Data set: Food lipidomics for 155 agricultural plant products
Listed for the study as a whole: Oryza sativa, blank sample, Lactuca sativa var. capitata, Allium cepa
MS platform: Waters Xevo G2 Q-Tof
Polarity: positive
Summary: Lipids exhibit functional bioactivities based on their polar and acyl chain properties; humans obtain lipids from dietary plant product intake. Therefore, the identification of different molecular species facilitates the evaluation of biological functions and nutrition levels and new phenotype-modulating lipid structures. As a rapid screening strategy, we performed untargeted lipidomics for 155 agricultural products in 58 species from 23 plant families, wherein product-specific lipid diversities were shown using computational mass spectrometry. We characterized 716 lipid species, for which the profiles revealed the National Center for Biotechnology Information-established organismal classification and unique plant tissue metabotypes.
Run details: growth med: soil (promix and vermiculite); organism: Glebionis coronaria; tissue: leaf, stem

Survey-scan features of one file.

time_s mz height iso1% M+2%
95 355.281 4.0e2 - -
95 337.275 3.2e2 - -
95 623.222 3.2e2 - -
95 560.374 8.5e2 - -
95 573.375 5.2e2 - -
95 262.231 4.6e2 - -
96 538.306 1.4e3 - -
96 553.278 1.3e3 24 9
96 149.930 9.3e2 - -
96 171.150 4.5e2 - -
97 516.327 7.1e2 - -
97 600.399 5.4e2 - -
97 313.275 3.6e2 - -
98 478.291 9.0e2 - -
98 183.141 3.0e2 - -
98 617.425 3.2e2 - -
98 600.418 5.2e2 - -
98 318.301 3.1e2 - -
99 329.160 9.7e2 - -
99 619.416 3.2e2 - -
99 188.959 1.2e3 - -
99 585.407 6.9e2 - -
99 617.416 5.0e2 - -
99 287.227 4.2e2 - -
99 361.211 3.2e2 - -
100 585.418 5.0e2 - -
100 478.303 3.0e2 - -
100 352.309 3.7e2 - -
101 199.168 5.1e2 - -
101 228.233 4.7e2 - -
101 170.132 4.6e2 - -
101 522.335 4.1e2 - -
101 190.958 6.0e2 - -
101 219.173 4.6e2 - -
101 599.400 3.0e2 - -
101 619.420 4.4e2 - -
101 221.151 3.7e2 - -
101 147.119 3.6e2 - -
101 599.417 4.3e2 - -
102 147.936 4.9e2 - -
102 408.270 4.2e2 - -
102 123.119 3.9e2 - -
102 342.304 3.2e2 - -
102 171.149 3.2e2 - -
102 521.353 1.2e3 - -
102 188.957 6.0e2 - -
102 616.422 3.9e2 - -
102 585.432 3.9e2 - -
103 600.413 7.3e2 - -
103 146.979 3.3e2 - -
103 149.932 7.0e2 - -
104 203.177 4.5e2 - -
104 674.442 4.3e2 - -
104 221.155 3.4e2 - -
104 410.277 8.0e2 - -
104 538.350 5.0e2 - -
104 599.408 3.9e2 - -
104 283.261 3.9e2 - -
105 633.422 4.7e2 - -
105 616.405 5.3e2 - -
105 617.423 4.8e2 - -
105 149.024 4.5e2 - -
105 620.429 4.5e2 - -
105 848.511 3.0e2 - -
106 521.355 4.5e2 - -
106 118.082 4.0e2 - -
106 349.255 3.3e2 - -
106 274.156 6.4e2 - -
106 275.157 4.8e2 - -
106 300.283 4.5e2 - -
106 367.272 3.6e2 - -
106 603.418 7.0e2 - -
106 146.976 4.0e2 - -
106 601.429 1.3e3 - -
106 672.434 8.4e2 - -
106 169.135 3.4e2 - -
107 532.347 6.1e2 50 -
107 367.254 6.0e2 - -
107 620.419 4.3e2 - -
107 547.354 7.4e2 - -
107 188.955 6.0e2 - -
107 199.166 4.7e2 - -
107 171.147 3.0e2 - -
107 518.334 1.4e3 - -
107 576.342 5.8e2 - -
107 603.434 5.4e2 - -
107 673.413 4.8e2 - -
107 560.358 4.8e2 - -
107 199.169 4.1e2 - -
107 615.418 3.1e2 - -
108 534.362 6.1e2 - -
108 619.424 5.9e2 - -
108 784.469 5.3e2 - -
108 603.400 4.7e2 - -
108 633.415 4.2e2 - -
108 1090.624 3.0e2 - -
108 672.424 8.2e2 - -
108 673.423 6.4e2 - -
109 583.420 7.8e2 - -
109 602.438 5.3e2 - -
109 747.426 4.5e2 - -
109 398.289 3.6e2 - -
109 609.281 3.3e2 - -
110 742.472 1.2e3 - -
110 203.175 9.3e2 - -
110 646.363 6.3e2 - -
110 1344.081 5.9e2 - -
110 1009.531 4.4e2 - -
110 995.571 3.7e2 - -
110 199.174 3.2e2 - -
111 1009.062 7.9e2 45 -
111 1007.310 6.3e2 - -
111 1343.727 5.4e2 - -
111 995.804 5.3e2 - -
111 1340.404 4.3e2 - -
112 1007.801 1.4e3 96 -
112 1007.551 1.2e3 148 -
112 1007.281 3.3e2 - -
112 190.953 5.3e2 - -
112 746.409 4.8e2 - -
112 615.408 4.4e2 - -
113 539.307 3.3e2 - -
113 690.507 3.2e2 - -
113 619.433 1.3e3 23 -
113 583.412 9.5e2 - -
113 144.980 5.8e2 - -
113 615.398 5.7e2 - -
113 741.440 5.4e2 - -
113 742.458 5.0e2 - -
113 263.238 4.7e2 - -
113 534.356 4.3e2 - -
113 745.410 1.1e3 - -
113 616.409 6.3e2 - -
114 987.774 4.2e2 - -
114 758.469 4.2e2 - -
114 539.328 3.3e2 - -
114 856.534 4.3e2 - -
114 147.931 9.1e2 - -
114 600.416 8.6e2 - -
114 743.468 4.2e2 - -
114 597.391 3.9e2 - -
115 774.501 3.4e2 - -
115 188.951 7.4e2 - -
115 203.180 5.9e2 - -
115 454.289 7.2e2 - -
115 149.026 4.2e2 - -
115 1008.044 3.6e2 - -
115 522.354 1.3e3 - -
115 170.122 6.8e2 - -
115 144.984 4.7e2 - -
115 501.371 2.9e2 - -
116 617.416 6.2e2 - -
116 585.428 4.6e2 - -
116 149.932 9.2e2 - -
116 746.421 3.4e2 - -
116 1340.403 3.3e2 - -
116 497.343 1.1e3 - -
116 188.958 6.5e2 - -
116 1144.604 5.2e2 - -
117 520.341 3.3e2 - -
117 992.054 1.1e3 - -
117 1001.826 6.8e2 - -
117 1005.556 5.2e2 - -
117 1144.943 5.0e2 - -
118 1003.555 1.2e3 116 -
118 991.807 8.4e2 - -
118 991.569 7.3e2 48 -
118 1003.312 5.6e2 - -
118 504.315 4.6e2 - -
118 1143.935 4.3e2 - -
118 1005.317 3.1e2 - -
118 740.466 9.6e2 - -
118 1338.414 6.2e2 - -
118 394.286 5.2e2 - -
118 190.964 4.8e2 - -
119 619.434 8.4e2 - -
119 1144.255 4.7e2 - -
119 1338.737 4.1e2 - -
119 1321.753 3.0e2 - -
119 335.255 8.7e2 - -
119 275.258 5.4e2 - -
119 745.427 5.4e2 - -
119 385.312 4.6e2 - -
119 584.418 4.4e2 - -
119 392.274 2.9e2 - -
119 1004.546 7.6e2 - -
119 1338.066 6.4e2 - -
119 1003.539 5.5e2 - -
119 394.272 4.4e2 - -
119 703.483 4.1e2 - -
119 677.450 3.4e2 - -
119 552.352 3.0e2 - -
119 169.132 2.9e2 - -
119 459.161 2.9e2 - -
120 702.470 1.3e3 - -
120 370.305 1.0e3 - -
120 603.428 4.2e2 - -
120 181.122 3.7e2 - -
120 370.286 1.2e3 - -
120 149.020 7.3e2 - -
121 787.481 5.2e2 - -
121 583.419 1.1e3 - -
121 702.487 6.9e2 - -
122 632.369 9.2e2 29 -
122 692.453 6.1e2 - -
122 749.456 4.6e2 - -
122 689.395 4.0e2 - -
122 183.097 3.0e2 - -
122 646.376 8.2e2 31 -
122 500.252 5.3e2 - -
122 734.446 4.8e2 - -
122 714.487 3.3e2 - -
122 999.780 2.9e2 - -
123 787.516 5.0e2 - -
123 207.166 4.4e2 - -
123 639.278 3.8e2 - -
123 754.479 3.4e2 - -
124 675.438 8.7e2 - -
124 319.289 4.5e2 - -
124 893.483 4.1e2 - -
124 698.446 3.0e2 - -
124 599.418 3.0e2 - -
124 190.959 5.7e2 - -
124 496.336 5.5e2 - -
124 857.554 3.5e2 - -
125 888.533 8.6e2 - -
125 188.959 5.9e2 - -
125 813.506 5.8e2 - -
125 755.487 4.4e2 - -
125 671.271 3.6e2 - -
125 170.129 8.7e2 - -
125 675.410 6.3e2 - -
125 584.409 4.6e2 - -
125 714.519 4.4e2 - -
125 611.215 4.0e2 - -
125 199.171 3.7e2 - -
125 319.305 6.4e2 - -
125 700.488 6.2e2 - -
125 718.469 5.2e2 - -
125 175.149 4.3e2 - -
125 190.954 7.9e2 - -
125 584.423 5.3e2 - -
126 337.327 1.3e3 - -
126 228.198 8.9e2 - -
126 331.284 6.8e2 - -
126 799.497 1.3e3 23 -
126 149.931 8.8e2 - -
126 742.475 6.8e2 - -
126 788.523 6.5e2 - -
126 771.479 4.7e2 - -
126 241.195 3.3e2 - -
126 730.464 3.2e2 - -
126 515.327 3.0e2 - -
126 615.402 5.3e2 - -
126 599.407 5.1e2 - -
126 702.445 4.8e2 - -
126 389.268 4.6e2 - -
126 690.511 4.3e2 - -
126 617.411 4.3e2 - -
126 496.344 3.2e2 - -
127 691.397 4.4e2 - -
127 300.286 4.1e2 - -
127 771.518 4.0e2 - -
127 905.479 3.6e2 - -
127 287.223 2.9e2 - -
127 718.464 3.7e2 - -
127 616.403 3.4e2 - -
127 676.421 3.4e2 - -
127 843.476 3.1e2 - -
127 900.517 3.7e2 - -
127 690.491 3.2e2 - -
127 793.473 3.1e2 - -
128 312.364 3.8e2 - -
128 772.526 3.5e2 - -
128 846.530 3.0e2 - -
128 602.430 1.3e3 37 -
128 771.504 8.9e2 - -
128 829.506 7.7e2 59 -
128 600.430 6.9e2 - -
129 609.458 9.6e2 - -
129 856.539 7.1e2 - -
129 631.252 6.0e2 - -
129 827.496 5.6e2 - -
129 632.395 5.2e2 - -
129 512.328 4.8e2 - -
129 621.443 4.1e2 - -
129 335.297 3.2e2 - -
130 184.071 1.3e3 - -
130 628.254 1.3e3 - -
130 840.545 1.3e3 - -
130 583.414 1.0e3 - -
130 787.499 6.4e2 - -
130 872.540 6.2e2 - -
130 843.501 4.9e2 - -
130 584.430 3.8e2 - -
130 625.450 3.5e2 - -
130 567.271 3.3e2 - -
130 616.411 3.2e2 - -
130 588.359 1.4e3 - -
130 658.414 7.3e2 - -
130 856.526 3.7e2 - -
130 1194.619 3.7e2 - -
130 410.375 3.2e2 - -
131 633.421 1.2e3 - -
131 712.471 8.2e2 - -
131 845.502 6.5e2 - -
131 599.415 6.3e2 - -
131 713.485 3.0e2 - -
131 838.536 1.3e3 45 -
131 628.237 5.2e2 - -
132 357.299 5.7e2 - -
132 841.544 5.1e2 - -
132 844.484 3.3e2 - -
132 583.426 6.3e2 - -
132 190.964 5.6e2 - -
133 838.527 1.2e3 - -
133 633.413 9.8e2 43 -
134 171.142 3.3e2 - -
135 700.457 4.2e2 - -
135 706.467 6.9e2 - -
136 281.248 4.4e2 - -
136 616.399 3.8e2 - -
137 812.505 6.9e2 - -
137 265.248 5.3e2 - -
138 190.958 6.2e2 - -
138 589.238 3.4e2 - -
139 352.319 1.1e3 - -
139 720.481 9.6e2 - -
139 144.983 5.0e2 - -
139 694.468 3.2e2 - -
139 1155.321 3.0e2 114 -
139 630.464 4.5e2 - -
139 660.471 3.7e2 - -
139 616.414 3.4e2 - -
140 530.395 1.1e3 - -
140 548.389 5.6e2 - -
140 803.508 3.1e2 - -
140 650.440 7.9e2 - -
140 547.396 7.3e2 - -
140 629.445 6.2e2 - -
140 691.438 6.1e2 40 -
140 768.517 3.3e2 - -
140 709.459 3.0e2 - -
141 678.428 1.1e3 - -
141 690.432 7.8e2 - -
141 767.486 3.4e2 - -
141 986.602 6.7e2 64 -
141 170.130 5.1e2 - -
141 300.286 3.8e2 - -
141 677.461 3.8e2 - -
141 1002.615 2.9e2 - -
141 529.371 6.2e2 - -
141 676.445 5.4e2 - -
141 715.469 5.1e2 - -
141 758.457 3.8e2 - -
141 712.487 3.2e2 - -
142 679.439 3.7e2 - -
142 617.418 1.2e3 - -
142 1146.990 4.7e2 - -
142 743.436 9.4e2 - -
142 580.395 7.1e2 - -
142 620.435 6.8e2 - -
142 859.237 6.4e2 - -
143 559.398 9.0e2 - -
143 858.991 7.6e2 - -
143 722.460 5.0e2 - -
143 568.387 4.5e2 - -
144 721.436 9.8e2 - -
144 567.409 9.4e2 - -
144 739.474 6.4e2 - -
144 772.522 9.2e2 - -
144 582.397 4.1e2 - -
145 773.522 8.3e2 - -
145 623.409 6.0e2 - -
145 752.501 3.1e2 - -
146 354.336 1.2e3 - -
146 719.465 3.1e2 - -
147 618.433 8.9e2 - -
149 149.932 8.6e2 - -
149 188.959 5.6e2 - -
149 282.267 4.2e2 - -
149 193.158 3.3e2 - -
149 1150.004 9.9e2 - -
149 190.961 5.6e2 - -
149 271.275 4.8e2 - -
149 772.495 4.5e2 - -
149 1149.324 3.9e2 - -
150 696.476 1.4e3 45 -
150 600.338 9.1e2 - -
150 629.466 6.4e2 - -
150 760.473 3.6e2 - -
150 283.207 3.5e2 - -
150 170.135 3.4e2 - -
151 601.321 4.1e2 - -
152 561.377 9.9e2 - -
152 757.454 8.0e2 - -
152 826.553 6.0e2 - -
152 627.465 5.2e2 - -
152 618.449 4.7e2 - -
152 776.509 4.4e2 - -
